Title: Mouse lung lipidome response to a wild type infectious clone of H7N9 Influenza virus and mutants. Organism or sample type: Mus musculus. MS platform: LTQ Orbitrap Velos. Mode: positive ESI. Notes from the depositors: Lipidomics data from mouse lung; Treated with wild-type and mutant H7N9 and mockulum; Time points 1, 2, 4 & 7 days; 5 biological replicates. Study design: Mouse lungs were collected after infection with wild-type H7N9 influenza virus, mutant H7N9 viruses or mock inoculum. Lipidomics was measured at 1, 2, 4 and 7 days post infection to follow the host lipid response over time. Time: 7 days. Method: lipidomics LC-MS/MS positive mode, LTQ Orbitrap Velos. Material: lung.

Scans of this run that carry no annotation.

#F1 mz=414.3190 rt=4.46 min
155.0679 149
161.1635 77
173.1737 25
182.9638 32
195.1537 42
197.0973 39
201.1681 46
211.0931 23
219.2537 72
223.2029 24
233.1371 45
249.0840 61
251.2163 47
255.1907 71
256.2654 46
269.2900 42
270.2531 57
273.2438 25
283.2918 59
301.2717 230
305.2606 30
315.2704 119
319.2008 140
327.0446 34
333.2252 583
337.1923 58
351.1854 793
355.0699 20
367.0309 25
369.2117 486
379.2017 32
396.2681 999
397.2343 174

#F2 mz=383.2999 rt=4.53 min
103.0681 256
149.0690 52
161.0733 47
175.1640 67
200.2293 40
201.1166 44
207.1722 46
214.1112 55
222.1917 42
239.2985 74
245.1452 43
249.1391 54
255.3006 97
273.2934 39
277.2228 37
279.2331 52
284.0975 41
299.1834 37
301.1202 57
302.2014 44
304.0850 41
309.3022 59
320.2945 209
323.1417 61
325.3819 999
327.0895 236
337.2555 251
338.2237 712
339.1043 75
340.1805 60
341.1086 86
348.3008 49
351.3665 187
361.1545 50
365.2947 938
366.3635 439

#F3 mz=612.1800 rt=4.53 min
149.0441 245
151.0406 53
171.9455 31
184.0754 35
186.9539 30
205.9592 36
221.0827 284
222.0831 54
223.0800 125
239.0929 107
240.0933 50
241.0904 48
264.3255 37
266.9980 72
281.0502 127
282.0509 45
283.0475 113
285.0076 279
286.0084 86
287.0047 217
299.0601 145
300.0634 71
301.0580 125
344.9748 48
355.0675 688
356.0682 367
357.0654 999
400.9768 90
401.9825 48
402.9815 143
417.0309 126
418.9853 37
420.9924 89

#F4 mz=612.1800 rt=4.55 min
221.0564 43
223.0173 47
267.0348 26
281.0899 65
282.9934 34
355.0840 580
356.0005 364
357.0446 999
371.1912 35
372.0915 24
373.0619 33
427.4090 26
576.1507 25
579.2139 60
580.2601 36
593.5219 20
594.3097 75
595.2788 62

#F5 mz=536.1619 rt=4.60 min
147.0650 39
149.0439 550
167.0542 123
221.0828 124
223.0620 112
225.0413 49
239.0930 68
281.0494 798
299.0599 999
326.9640 53
341.0157 104
344.9739 237
355.0671 26
359.0264 154
415.0341 470

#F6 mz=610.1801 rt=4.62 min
149.0439 151
167.0547 39
221.0828 270
239.0934 109
266.9971 34
281.0493 141
285.0078 264
299.0599 159
344.9747 45
355.0676 999
400.9829 104
415.0343 82
418.9924 53

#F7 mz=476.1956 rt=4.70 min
221.1120 55
295.1092 31
369.0956 210
395.2666 38
413.2879 113
431.3814 36
443.1957 50
459.0505 999

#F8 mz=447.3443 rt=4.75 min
99.1376 92
141.0121 686
149.0631 103
287.2714 42
289.0488 781
307.2223 265
341.0984 43
342.1943 21
359.3951 30
366.3714 52
371.1387 37
373.1795 27
383.3088 21
384.2493 113
402.4320 146
411.3580 30
415.3172 75
429.1960 174
430.2414 92
431.1196 999
432.0115 38

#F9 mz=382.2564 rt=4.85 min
85.0424 23
103.1127 431
119.1555 26
121.0603 25
161.1274 150
169.1036 22
175.1147 340
178.9957 24
185.1451 34
199.2459 21
221.1229 48
235.2216 27
250.1159 293
251.2371 59
278.2132 23
301.2799 33
305.3358 72
307.3029 25
309.3650 24
319.1956 130
323.3269 48
337.2162 999
338.2018 54
338.9700 24
346.3325 54
350.2008 32
364.2597 270
365.3515 133

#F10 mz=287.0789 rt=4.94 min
111.1183 32
159.1028 31
167.1489 38
170.0876 35
172.0737 21
176.9949 999
187.1283 101
201.0974 25
203.1070 26
205.0843 33
211.1147 21
215.1540 29
223.0455 33
224.9947 51
227.1149 94
231.1408 55
237.1791 26
241.0679 46
242.1860 121
243.0459 42
245.0620 66
251.2216 102
255.1394 77
259.2660 54
269.1937 421
270.2274 207

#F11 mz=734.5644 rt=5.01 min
183.9977 999
227.1685 24
315.0963 32
328.1896 29
357.2615 35
372.1798 20
388.2824 25
446.2821 38
450.2051 20
465.4843 20
496.5038 21
499.2528 25
529.5231 22
535.6065 33
549.5249 339
557.4143 47
571.4512 42
574.9059 34
575.5376 32
594.2227 43
636.6656 58
643.1917 31
647.3705 53
670.3282 26
671.6031 41
674.8031 24
688.6512 26
689.5275 73
698.5491 66
699.3463 27
702.4222 65
716.5865 192
717.6719 57

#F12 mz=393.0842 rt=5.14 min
148.9198 48
150.0591 29
151.0257 57
155.0200 229
220.0878 21
239.2551 108
279.3092 24
281.1515 36
329.3406 23
330.3672 22
337.0080 999
337.9676 54
361.2973 35
374.4498 39
375.3639 141
376.2895 45

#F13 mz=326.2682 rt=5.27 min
101.9395 57
110.1134 66
129.8828 62
132.1041 62
152.0607 93
152.9036 54
153.0691 584
156.0303 58
171.0793 187
204.0050 69
228.0945 100
229.0988 190
233.0349 999
251.0451 501
262.1750 76
264.1233 63
266.1736 62
269.0267 58
309.0699 74
322.9860 65

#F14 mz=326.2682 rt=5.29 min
103.1017 30
142.0314 28
152.0029 25
163.1847 55
167.0443 24
174.9161 157
183.0265 41
213.9243 22
224.0526 27
228.1877 49
250.8708 999
263.1420 274
268.0836 61
280.3486 62
281.0863 512
282.0215 39
290.2081 98
291.2692 57
294.1763 102
299.3055 36
306.1036 44
308.1692 761
309.2130 250
317.7046 23

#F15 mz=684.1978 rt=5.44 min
91.0396 20
149.0439 265
152.1646 22
167.0542 73
221.0829 412
223.0610 64
225.0413 310
239.0928 196
281.0500 124
285.0076 234
299.0599 169
308.6922 25
341.0156 671
355.0676 599
357.1075 31
359.0262 999
400.9804 105
415.0324 40
429.0854 326
475.0050 69
575.2773 26
653.8906 23

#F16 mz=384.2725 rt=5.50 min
85.0800 341
103.0632 115
107.0812 78
109.0861 32
121.1111 133
123.0816 59
127.1028 43
133.0479 33
135.0844 52
137.0657 76
138.9618 38
144.0885 58
145.0364 179
157.0759 67
161.1094 114
163.0570 999
172.8815 40
175.0116 214
177.1024 171
180.9908 228
205.1199 319
213.0712 95
223.1807 230
225.1186 58
237.1433 45
285.1241 36
303.1561 56
307.2311 272
321.1722 252
325.1413 552
325.9283 57
337.3037 105
339.2734 588
342.9300 36
366.2095 329
367.2803 129

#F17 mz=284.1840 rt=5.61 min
128.1131 30
133.0248 21
138.8239 35
167.0552 25
191.0522 22
202.1606 49
202.9808 33
209.9633 59
220.1844 21
223.0461 60
224.0493 20
225.2153 45
238.1711 77
239.0609 999
239.9591 97
242.1423 43
242.9702 67
248.2961 70
252.2217 40
256.1900 138
266.2335 453
267.3010 250

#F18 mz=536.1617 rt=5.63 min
147.0645 41
149.0439 559
167.0542 106
221.0827 103
223.0619 109
225.0418 44
239.0931 44
281.0495 767
299.0600 999
326.9636 62
341.0160 109
344.9742 229
355.0667 34
359.0265 154
415.0342 464

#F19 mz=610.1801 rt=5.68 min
149.0440 163
167.0542 30
221.0828 276
225.0413 31
239.0932 124
266.9977 60
281.0494 141
285.0080 293
299.0602 189
344.9737 32
355.0677 999
400.9824 120
415.0344 92
418.9924 72
425.3245 24

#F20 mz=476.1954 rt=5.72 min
221.1678 70
295.1563 36
369.1547 271
395.2941 38
413.3006 77
431.3671 77
443.2159 88
457.5355 43
458.4940 144
459.1858 999

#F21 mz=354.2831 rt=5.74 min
103.0261 999
175.0780 840
266.1684 29
267.0650 58
291.2290 27
309.3007 84
318.3268 34
319.3110 21
336.2607 145
337.2685 382

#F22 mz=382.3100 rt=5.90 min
103.0748 999
107.0241 62
111.8775 59
117.9202 67
152.1970 70
218.8727 55
220.0935 62
259.7557 63
315.7132 65
382.3151 306

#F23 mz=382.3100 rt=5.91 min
103.0389 999
121.0853 22
138.9504 24
154.1453 24
157.0464 34
161.0063 30
165.1335 42
175.1110 706
179.1772 23
209.0474 24
236.1617 38
247.1548 35
248.0290 27
271.2716 27
277.3151 39
283.2525 29
301.2873 28
309.2494 34
312.0505 24
319.2417 218
322.3430 33
323.2555 92
325.2717 22
330.3093 35
336.6803 120
337.3273 401
338.2568 27
340.1367 34
340.9189 24
346.4246 47
347.3361 86
350.3330 36
351.9403 41
354.4071 22
364.2583 557
365.2902 306

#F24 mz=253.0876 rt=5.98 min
111.0584 25
125.1572 37
127.0597 24
165.1937 33
176.7899 32
193.1658 117
194.9565 229
197.1381 49
207.2631 149
209.1116 23
211.0677 191
211.8826 25
217.2183 249
221.2428 36
225.1637 56
235.2081 999
235.9801 46

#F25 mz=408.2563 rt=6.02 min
97.1233 117
99.1093 154
111.0990 107
113.1303 139
127.0031 66
133.0630 51
155.0942 53
161.1352 48
164.1131 46
166.0143 71
169.1443 54
171.1175 87
202.2228 66
213.1473 91
238.2397 89
276.1674 56
278.3122 134
303.0602 75
309.3515 85
311.1933 67
323.9705 55
327.1759 138
329.1573 91
334.2075 105
345.2054 701
348.3486 85
349.2628 52
350.1538 57
351.2180 85
362.2187 68
363.2654 999
372.2282 83
373.0219 98
376.1734 199
390.2377 838
391.2693 360

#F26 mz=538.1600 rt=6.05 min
99.0431 54
147.0633 46
149.0439 847
150.0429 131
151.0406 235
159.1881 41
167.0543 207
177.8123 35
196.8111 36
215.0055 38
221.0825 150
223.0627 170
224.0618 51
225.0558 69
281.0493 654
282.0499 289
283.0467 714
299.0598 900
300.0597 396
301.0572 999
328.9613 75
340.0005 35
341.0174 65
343.0131 161
344.9750 126
345.9742 69
346.9729 287
359.0280 93
361.0246 212
409.1149 48
415.0357 116
416.0366 136
417.0327 807
505.1023 51
515.1156 41
522.2578 48

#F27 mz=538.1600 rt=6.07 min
281.0286 68
282.0797 55
283.0335 115
475.3330 28
504.2295 36
505.1371 354
519.7582 25
520.5430 122
521.1721 999
522.1244 31

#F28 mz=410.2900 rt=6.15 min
97.1296 148
107.0677 55
111.0421 82
113.1111 77
114.0716 58
119.0978 68
123.0292 212
125.1451 73
131.0791 57
137.0976 82
141.0154 55
145.0848 62
147.0977 78
157.1245 60
163.1445 95
189.1641 680
204.1713 77
213.1180 228
231.2239 83
246.1622 65
265.2541 60
278.2791 62
304.1000 61
329.3390 105
333.3083 129
347.3338 355
350.0425 106
351.2650 115
352.2901 161
362.0832 55
363.3181 65
365.3689 978
369.2392 105
378.3233 217
392.3302 999
393.3373 526

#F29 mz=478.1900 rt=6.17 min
109.0603 21
123.0991 62
169.0626 31
221.1640 29
223.0914 25
297.1439 34
332.1782 26
348.2733 24
369.1610 64
370.3278 44
371.1261 253
381.2186 71
385.3463 21
397.1361 61
401.3089 22
404.3198 21
414.3619 24
415.3244 217
418.2277 37
419.3708 57
433.2409 190
442.4503 29
443.3464 39
445.1959 147
459.1913 26
460.4320 325
461.1473 999

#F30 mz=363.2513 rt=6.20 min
85.0588 53
97.0841 253
99.0543 183
113.0724 54
115.0820 250
123.0644 173
139.0621 54
148.9559 43
152.1281 45
155.0721 45
167.0126 49
169.0872 330
196.1534 60
201.2243 52
203.1956 50
210.0749 58
232.1314 66
234.1583 72
247.0466 194
248.1153 319
251.1490 184
261.1310 136
265.0482 52
266.2790 83
283.1511 63
290.2363 153
301.1277 470
304.1715 70
305.2108 210
306.2603 137
319.1417 590
322.0525 55
332.0406 236
333.0772 55
346.2144 999
347.2095 352

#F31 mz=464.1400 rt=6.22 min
171.0221 22
334.3028 45
383.3029 27
401.1970 141
418.3571 33
419.3555 309
432.4088 39
445.4520 60
446.3956 171
447.1372 999

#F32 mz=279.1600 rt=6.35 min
137.0921 23
148.9476 180
163.2095 26
167.0381 30
177.1039 31
203.2505 30
205.0454 999
205.7809 24
221.1598 33
223.1125 35
233.1114 31
235.2036 23
236.9958 26
237.9934 32
243.2037 68
251.2211 31
261.1173 324

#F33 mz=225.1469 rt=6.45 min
55.0287 159
95.1219 42
99.0720 49
113.0553 38
123.1036 81
133.1570 27
135.0878 24
137.0243 52
141.0959 32
149.0480 28
151.1637 163
153.0291 387
155.1571 21
161.1397 46
165.1563 65
179.1725 144
183.0663 45
189.2126 252
193.1926 65
197.1809 88
207.1504 999
208.9711 34

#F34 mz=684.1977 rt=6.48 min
92.0498 25
107.8663 27
149.0438 466
159.8376 25
167.0542 117
209.0116 40
221.0828 458
223.0623 43
225.0412 395
239.0930 190
266.9976 32
281.0498 117
285.0077 363
299.0595 178
299.6761 30
324.9867 57
327.7798 29
327.9222 26
328.1891 34
335.1121 29
341.0157 663
342.9939 59
355.0675 273
359.0262 999
400.9821 113
418.9936 72
429.0841 51

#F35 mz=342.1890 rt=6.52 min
85.1192 96
95.1011 35
121.1195 27
163.1528 93
181.1453 170
197.1324 30
261.2840 26
264.1428 21
265.2371 41
279.1427 103
279.8745 28
283.1870 806
284.1620 31
297.2260 999
298.2592 30
306.2625 33
323.3637 26
324.2162 309
325.2354 223

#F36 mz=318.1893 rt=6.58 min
113.0275 207
157.0726 24
255.2330 40
273.1409 55
301.1419 999

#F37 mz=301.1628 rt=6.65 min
91.0541 22
95.0847 34
109.1002 42
114.0769 24
119.0846 30
131.0845 33
132.9384 23
137.1455 24
157.0983 28
159.1148 37
173.1312 33
217.1211 26
222.0245 21
222.9191 23
240.2304 999
251.0297 28
283.0773 61
283.1661 28
283.2038 90
284.0853 38

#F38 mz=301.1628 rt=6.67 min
95.0197 28
109.0642 39
113.1009 28
135.1084 36
147.1085 54
165.0911 24
169.9590 33
175.0621 22
177.1869 24
187.1029 36
189.2253 32
197.1341 45
201.1389 95
203.1199 47
207.1875 29
211.0354 45
213.0952 83
215.0355 23
217.2275 61
219.1247 47
227.1819 40
237.1678 42
238.1114 39
240.2483 849
241.0879 139
243.1706 38
255.2486 180
256.2314 294
256.9501 154
259.1939 106
260.0344 23
265.2592 183
266.1210 29
269.0681 89
283.1835 999
284.1953 141

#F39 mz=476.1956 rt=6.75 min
221.0381 91
295.0938 42
335.3199 27
346.3057 22
369.1143 323
395.2921 27
413.3339 39
431.2513 80
443.2090 97
458.5250 208
459.2128 999
459.8762 27

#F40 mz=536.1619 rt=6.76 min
104.1063 27
147.0648 39
149.0439 587
167.0543 131
184.0719 58
221.0828 120
223.0618 111
225.0417 35
239.0931 53
281.0493 776
299.0599 999
326.9635 71
341.0158 124
344.9740 248
355.0675 28
359.0267 151
415.0339 466
503.1037 25
